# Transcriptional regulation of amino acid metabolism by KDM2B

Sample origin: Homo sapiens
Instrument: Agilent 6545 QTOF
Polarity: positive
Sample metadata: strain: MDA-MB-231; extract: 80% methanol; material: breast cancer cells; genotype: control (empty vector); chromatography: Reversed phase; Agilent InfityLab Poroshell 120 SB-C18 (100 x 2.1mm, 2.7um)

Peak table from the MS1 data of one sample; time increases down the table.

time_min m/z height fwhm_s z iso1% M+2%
17.20 97.731 2.0e5 7 - - -
17.21 722.503 2.2e5 5 - - -
17.22 360.361 3.5e5 6 - - -
17.22 512.474 2.8e5 20 - - -
17.22 568.500 2.2e5 10 - - -
17.22 533.459 2.1e5 9 - - -
17.22 937.855 1.8e5 10 - - -
17.22 633.387 1.8e5 7 - - -
17.23 399.358 2.9e5 3 - - -
17.23 482.368 2.4e5 26 - - -
17.24 519.459 3.1e5 21 - - -
17.25 135.032 2.7e5 8 - - -
17.25 422.290 2.3e5 5 - - -
17.25 905.821 1.9e5 4 - - -
17.27 367.131 6.9e5 5 - - -
17.27 131.961 2.1e5 30 - - -
17.27 213.159 2.1e5 7 - - -
17.27 83.086 1.8e5 8 - - -
17.28 395.406 5.8e5 12 - - -
17.28 336.310 1.9e5 8 - - -
17.29 468.389 9.4e5 10 - - -
17.29 512.415 9.1e5 10 - - -
17.29 139.042 2.5e5 6 - - -
17.29 85.100 2.0e5 8 - - -
17.29 477.302 1.9e5 8 - - -
17.29 169.133 1.8e5 5 - - -
17.29 389.233 1.7e5 3 - - -
17.30 100.112 1.3e6 209 - - -
17.30 496.338 5.4e5 6 - - -
17.30 129.979 5.0e5 12 - - -
17.30 269.258 3.4e5 7 - - -
17.30 399.345 2.1e5 4 - - -
17.30 592.495 2.0e5 23 - - -
17.32 181.049 8.2e5 6 - - -
17.32 424.363 7.4e5 8 - - -
17.32 503.148 4.1e5 9 - - -
17.32 450.358 2.4e5 40 - - -
17.32 678.539 2.0e5 8 - - -
17.32 129.102 1.9e5 26 - - -
17.34 529.467 4.4e5 8 - - -
17.34 689.521 4.2e5 8 - - -
17.34 469.391 3.5e5 9 - - -
17.34 413.266 3.0e5 6 - - -
17.34 124.047 1.9e5 36 - - -
17.34 151.123 1.7e5 5 - - -
17.35 89.116 5.0e5 216 - - -
17.35 290.268 4.2e5 4 - - -
17.35 272.257 3.9e5 5 - - -
17.36 492.322 1.3e6 10 1 26 -
17.36 433.442 2.7e5 20 - - -
17.36 776.571 2.5e5 6 - - -
17.36 334.185 2.1e5 31 - - -
17.36 349.259 2.0e5 33 - - -
17.36 533.441 1.8e5 5 - - -
17.36 179.978 1.7e5 11 - - -
17.36 604.550 1.7e5 8 - - -
17.37 732.546 6.4e5 8 1 36 -
17.37 869.692 3.8e5 12 1 68 -
17.37 388.367 2.6e5 12 - - -
17.37 399.365 2.4e5 4 - - -
17.37 294.941 1.8e5 35 - - -
17.37 355.368 1.8e5 9 - - -
17.37 197.164 1.7e5 7 - - -
17.38 600.466 1.3e6 8 1 41 -
17.38 556.439 1.1e6 9 1 28 -
17.38 688.518 8.5e5 8 - - -
17.38 255.231 7.4e5 5 - - -
17.38 842.849 4.6e5 5 - - -
17.38 292.284 4.5e5 3 - - -
17.38 275.257 3.1e5 3 - - -
17.39 644.492 1.2e6 9 1 33 -
17.39 440.428 2.6e5 25 - - -
17.39 237.221 2.2e5 11 - - -
17.39 134.035 2.1e5 27 - - -
17.39 318.191 2.0e5 16 - - -
17.39 506.382 1.9e5 8 - - -
17.40 242.247 1.0e6 3 - - -
17.40 458.437 4.6e5 56 - - -
17.40 284.294 1.8e5 8 - - -
17.40 213.159 1.7e5 5 - - -
17.42 269.247 5.3e5 6 - - -
17.42 130.987 4.0e5 8 - - -
17.42 344.315 2.4e5 3 - - -
17.42 263.236 2.3e5 5 - - -
17.42 417.337 2.0e5 5 - - -
17.42 485.456 1.8e5 6 - - -
17.43 205.987 9.7e5 208 - - -
17.43 381.383 6.7e5 16 - - -
17.43 281.247 4.4e5 10 - - -
17.44 321.240 3.1e5 4 - - -
17.44 509.422 3.0e5 21 - - -
17.44 210.006 1.7e5 6 - - -
17.45 384.346 2.4e5 14 - - -
17.45 288.195 1.8e5 29 - - -
17.46 424.364 4.7e5 4 - - -
17.46 286.273 2.2e5 9 - - -
17.47 243.195 1.9e5 37 - - -
17.48 130.963 4.0e5 15 - - -
17.48 442.300 4.0e5 19 - - -
17.48 414.300 2.8e5 4 - - -
17.48 686.554 1.7e5 10 - - -
17.48 131.088 1.7e5 17 - - -
17.50 386.362 9.9e5 8 - - -
17.50 906.569 3.8e5 5 - - -
17.50 388.342 3.5e5 6 - - -
17.50 554.174 2.9e5 4 - - -
17.50 515.448 2.8e5 32 - - -
17.50 572.531 2.7e5 10 - - -
17.51 151.123 1.8e5 7 - - -
17.51 196.013 1.8e5 8 - - -
17.52 519.424 2.7e5 6 - - -
17.52 275.164 2.6e5 18 - - -
17.52 473.457 2.6e5 71 - - -
17.52 678.540 1.7e5 5 - - -
17.52 615.412 1.7e5 6 - - -
17.53 496.339 1.0e6 5 1 28 -
17.53 415.413 3.4e5 43 - - -
17.53 330.325 3.2e5 68 - - -
17.53 169.133 3.0e5 3 - - -
17.53 404.355 2.0e5 15 - - -
17.54 324.307 1.1e6 86 - - -
17.54 280.263 4.6e5 6 - - -
17.54 312.914 2.0e5 6 - - -
17.55 387.365 1.0e6 52 - - -
17.55 509.505 7.2e5 15 1 54 -
17.55 135.032 3.0e5 10 - - -
17.55 124.047 2.8e5 10 - - -
17.55 399.365 2.7e5 10 - - -
17.55 592.495 2.0e5 7 - - -
17.56 137.062 9.2e5 20 - - -
17.56 492.404 6.9e5 19 1 43 -
17.56 152.008 3.1e5 38 - - -
17.56 397.377 2.3e5 7 - - -
17.56 182.023 1.9e5 4 - - -
17.56 480.459 1.8e5 14 - - -
17.56 113.060 1.7e5 8 - - -
17.58 400.397 2.0e5 23 - - -
17.58 176.143 1.8e5 28 - - -
17.59 441.297 9.6e5 23 - - -
17.59 129.979 6.0e5 58 - - -
17.59 482.368 2.2e5 7 - - -
17.59 134.035 1.9e5 19 - - -
17.59 179.978 1.7e5 24 - - -
17.60 443.444 7.1e5 48 - - -
17.60 934.797 2.9e5 34 - - -
17.60 334.294 2.5e5 4 - - -
17.60 131.975 2.5e5 5 - - -
17.60 485.456 2.1e5 8 - - -
17.60 169.085 2.0e5 8 - - -
17.60 461.362 2.0e5 12 - - -
17.60 780.724 1.8e5 8 - - -
17.61 534.435 1.2e6 18 1 50 -
17.61 171.989 5.3e5 87 - - -
17.61 483.458 3.2e5 6 - - -
17.61 151.111 1.8e5 8 - - -
17.62 314.268 3.6e5 5 - - -
17.62 663.451 3.0e5 19 - - -
17.63 299.257 9.0e5 5 1 20 -
17.63 344.225 7.9e5 12 - - -
17.63 325.310 3.6e5 36 - - -
17.63 459.458 2.3e5 5 - - -
17.63 220.177 2.1e5 23 - - -
17.64 523.439 4.2e5 17 - - -
17.64 272.257 3.6e5 3 - - -
17.64 255.231 3.3e5 5 - - -
17.64 91.039 3.0e5 7 - - -
17.64 600.524 2.7e5 54 - - -
17.64 293.174 2.2e5 14 - - -
17.64 829.831 2.0e5 19 - - -
17.66 373.376 6.9e5 21 - - -
17.66 943.870 4.9e5 6 1 56 -
17.66 632.389 4.5e5 51 - - -
17.66 327.299 4.4e5 3 - - -
17.66 604.550 2.3e5 16 - - -
17.66 251.046 2.0e5 15 - - -
17.66 209.153 1.8e5 9 - - -
17.66 680.432 1.8e5 4 - - -
17.67 386.398 2.0e5 3 - - -
17.67 245.193 1.8e5 14 - - -
17.68 529.470 3.1e5 6 - - -
17.68 347.187 2.9e5 3 - - -
17.68 374.369 2.6e5 21 - - -
17.68 569.417 1.9e5 11 - - -
17.69 478.390 8.5e5 15 - - -
17.69 472.453 6.0e5 65 - - -
17.69 349.180 2.5e5 12 - - -
17.69 663.521 2.4e5 6 - - -
17.69 183.101 2.1e5 78 - - -
17.69 487.399 1.9e5 3 - - -
17.69 384.346 1.7e5 5 - - -
17.69 333.334 1.7e5 19 - - -
17.70 432.450 1.1e6 53 - - -
17.70 738.624 2.8e5 14 - - -
17.70 433.442 2.8e5 17 - - -
17.70 601.415 2.4e5 18 - - -
17.70 678.539 1.9e5 14 - - -
17.70 294.941 1.7e5 14 - - -
17.71 730.725 9.0e5 7 1 55 -
17.71 734.754 8.7e5 11 1 58 -
17.71 368.425 6.8e5 5 - - -
17.71 208.011 3.9e5 65 - - -
17.71 85.100 2.5e5 21 - - -
17.71 853.857 1.7e5 6 - - -
17.72 367.336 1.3e6 5 - - -
17.72 300.289 6.1e5 5 - - -
17.72 350.326 5.1e5 11 - - -
17.72 378.356 2.1e5 10 - - -
17.74 702.534 8.0e5 9 - - -
17.74 109.032 6.3e5 114 - - -
17.74 169.085 2.8e5 6 - - -
17.74 533.441 2.8e5 5 - - -
17.75 394.351 1.1e6 10 - - -
17.75 404.355 2.0e5 13 - - -
17.75 369.428 1.8e5 5 - - -
17.76 459.460 2.2e5 5 - - -
17.76 685.578 1.9e5 10 - - -
17.77 380.369 1.5e6 93 - - -
17.77 550.380 1.1e6 5 - - -
17.77 576.519 1.1e6 89 - - -
17.77 345.318 6.4e5 74 - - -
17.77 746.560 4.1e5 10 - - -
17.77 153.057 4.0e5 32 - - -
17.77 578.414 3.9e5 5 - - -
17.77 130.987 3.8e5 10 - - -
17.77 348.335 3.3e5 30 - - -
17.77 564.396 2.7e5 5 - - -
17.77 182.023 2.4e5 14 - - -
17.77 343.302 2.1e5 16 - - -
17.77 608.475 1.9e5 6 - - -
17.77 210.006 1.9e5 36 - - -
17.77 592.547 1.8e5 4 - - -
17.78 200.164 1.0e6 4 - - -
17.78 509.320 9.1e5 7 1 31 -
17.78 309.289 5.3e5 10 - - -
17.79 331.248 7.6e5 27 - - -
17.79 673.564 5.6e5 50 1 38 -
17.79 251.236 3.5e5 3 - - -
17.79 346.295 3.1e5 10 - - -
17.79 982.797 2.8e5 8 - - -
17.79 616.489 2.4e5 8 - - -
17.79 84.960 1.8e5 8 - - -
17.80 139.123 3.2e5 19 - - -
17.80 97.731 2.5e5 5 - - -
17.80 602.535 2.5e5 10 - - -
17.80 280.209 2.4e5 25 - - -
17.80 480.459 2.4e5 37 - - -
17.80 663.412 2.3e5 12 - - -
17.80 747.563 2.1e5 8 - - -
17.82 681.551 4.2e5 5 - - -
17.82 688.560 2.6e5 12 - - -
17.82 417.299 1.8e5 17 - - -
17.83 385.348 6.4e5 78 - - -
17.83 703.538 3.6e5 10 - - -
17.83 196.013 2.0e5 5 - - -
17.83 619.458 1.7e5 12 - - -
17.84 395.404 1.0e6 13 - - -
17.84 641.482 2.6e5 41 - - -
17.85 177.980 7.9e5 199 - - -
17.85 199.010 7.6e5 116 - - -
17.85 608.453 2.8e5 5 - - -
17.85 402.382 2.4e5 16 - - -
17.86 650.662 1.0e6 3 1 59 -
17.87 367.336 1.0e6 6 1 39 -
17.87 93.037 7.4e5 76 - - -
17.87 435.397 5.0e5 26 - - -
17.87 530.476 3.5e5 56 - - -
17.87 449.376 3.0e5 34 - - -
17.87 285.242 2.6e5 11 - - -
17.87 300.289 2.5e5 5 - - -
17.88 478.390 8.5e5 24 - - -
17.88 586.399 6.8e5 37 - - -
17.88 442.301 2.0e5 13 - - -
17.88 646.515 1.8e5 10 - - -
17.90 354.336 6.1e5 6 - - -
17.90 564.502 5.8e5 32 - - -
17.90 299.258 5.8e5 3 - - -
17.90 396.408 5.3e5 6 - - -
17.90 509.422 4.2e5 10 - - -
17.90 483.458 3.2e5 27 - - -
17.90 475.413 2.9e5 51 - - -
17.90 468.351 2.7e5 23 - - -
17.91 242.211 5.3e5 43 - - -
17.91 577.520 4.8e5 21 - - -
17.91 215.182 4.4e5 29 - - -
17.91 669.534 4.1e5 3 - - -
17.91 293.174 1.8e5 8 - - -
17.93 373.365 8.7e5 17 - - -
17.93 349.259 2.4e5 12 - - -
17.93 311.169 2.3e5 17 - - -
17.93 558.470 2.0e5 7 - - -
17.93 275.164 1.9e5 12 - - -
17.94 337.222 4.3e5 49 - - -
17.94 130.963 3.8e5 6 - - -
17.94 305.195 1.9e5 12 - - -
17.95 290.159 2.3e5 43 - - -
17.95 608.477 2.1e5 6 - - -
17.97 216.159 6.9e5 5 - - -
17.97 466.443 4.6e5 50 - - -
17.97 479.392 3.1e5 33 - - -
17.97 938.852 2.2e5 3 - - -
17.97 119.980 2.2e5 75 - - -
17.97 450.358 1.8e5 8 - - -
17.98 258.278 4.3e5 104 - - -
17.98 752.692 3.6e5 8 1 50 -
17.98 843.854 3.5e5 13 - - -
17.99 554.447 1.5e6 44 - - -
17.99 107.052 1.4e6 95 - - -
17.99 631.385 1.1e6 44 - - -
17.99 454.442 1.0e6 57 - - -
17.99 468.458 7.0e5 34 - - -
17.99 730.450 6.5e5 4 - - -
17.99 405.299 5.1e5 21 - - -
17.99 645.511 4.2e5 22 - - -
17.99 568.499 4.1e5 37 - - -
17.99 455.312 4.0e5 30 - - -
17.99 361.313 3.6e5 61 - - -
17.99 201.006 3.3e5 14 - - -
17.99 601.415 3.3e5 38 - - -
17.99 482.368 2.9e5 20 - - -
17.99 569.417 2.5e5 8 - - -
17.99 811.792 2.5e5 19 - - -
17.99 334.185 2.3e5 6 - - -
17.99 83.061 1.9e5 14 - - -
17.99 459.459 1.8e5 19 - - -
18.00 585.508 1.5e6 56 - - -
18.00 514.450 8.6e5 74 - - -
18.00 840.846 7.7e5 14 1 45 -
18.00 980.795 6.9e5 27 1 80 -
18.00 631.495 5.8e5 41 - - -
18.00 381.373 4.7e5 34 - - -
18.00 928.833 2.9e5 37 1 86 -
18.00 143.959 2.9e5 5 - - -
18.00 169.133 2.9e5 4 - - -
18.00 506.421 2.7e5 23 - - -
18.00 196.013 2.4e5 15 - - -
18.00 573.508 2.4e5 8 - - -
18.00 853.857 2.0e5 3 - - -
18.00 592.549 1.9e5 6 - - -
18.01 904.822 1.2e6 19 1 36 -
18.01 706.601 1.0e6 54 1 56 77
18.01 168.980 8.6e5 70 - - -
18.01 441.298 7.0e5 12 - - -
18.01 638.534 7.0e5 34 1 42 -
18.01 439.431 6.0e5 14 - - -
18.01 627.467 4.8e5 18 - - -
18.01 572.530 4.5e5 36 - - -
18.01 710.597 2.8e5 12 - - -
18.01 934.797 2.7e5 28 1 58 -
18.02 606.475 1.5e6 55 - - -
18.02 862.752 1.1e6 43 - - -
18.02 567.497 8.9e5 51 - - -
18.02 509.374 7.9e5 3 1 28 -
18.02 677.538 4.7e5 8 - - -
18.02 376.340 4.6e5 7 - - -
18.02 687.558 4.5e5 11 - - -
18.02 552.488 4.4e5 26 - - -
18.02 453.430 4.4e5 36 - - -
18.02 587.400 3.2e5 65 - - -
18.02 383.351 3.0e5 7 - - -
18.02 504.443 2.5e5 9 - - -
18.02 686.554 2.4e5 4 - - -
18.03 431.207 1.3e6 5 - - -
18.03 508.420 1.3e6 51 - - -
18.03 511.471 1.2e6 64 1 42 -
18.03 526.489 1.0e6 35 - - -
18.03 839.840 1.0e6 58 - - -
18.03 374.305 8.9e5 6 - - -
18.03 626.465 6.4e5 71 - - -
18.03 239.236 3.9e5 6 - - -
18.03 229.055 2.9e5 25 - - -
18.03 433.441 2.7e5 9 - - -
18.03 131.088 2.0e5 20 - - -
18.05 347.332 1.4e6 96 - - -
18.05 809.818 8.2e5 69 - - -
18.05 415.237 3.8e5 3 - - -
18.05 256.226 3.1e5 9 - - -
18.05 399.365 2.9e5 41 - - -
18.05 469.460 2.7e5 12 - - -
18.05 659.527 2.6e5 10 - - -
18.05 329.004 2.3e5 40 - - -
18.05 402.382 2.3e5 14 - - -
18.05 278.159 2.1e5 53 - - -
18.05 343.302 2.1e5 8 - - -
18.05 253.288 1.8e5 31 - - -
18.05 167.982 1.8e5 7 - - -
18.06 590.558 5.9e5 39 - - -
18.06 591.427 3.8e5 54 - - -
18.06 155.106 3.0e5 9 - - -
18.07 363.274 1.3e6 63 - - -
18.07 509.421 4.7e5 6 - - -
18.07 214.089 3.1e5 9 - - -
18.07 678.253 2.5e5 4 - - -
18.07 538.539 1.8e5 8 - - -
18.08 329.322 1.2e6 86 - - -
18.08 452.426 1.0e6 47 - - -
18.08 408.367 7.5e5 12 - - -
18.08 364.342 4.3e5 4 - - -
18.08 484.454 4.3e5 63 - - -
18.08 131.961 3.8e5 41 - - -
18.08 658.524 3.7e5 13 - - -
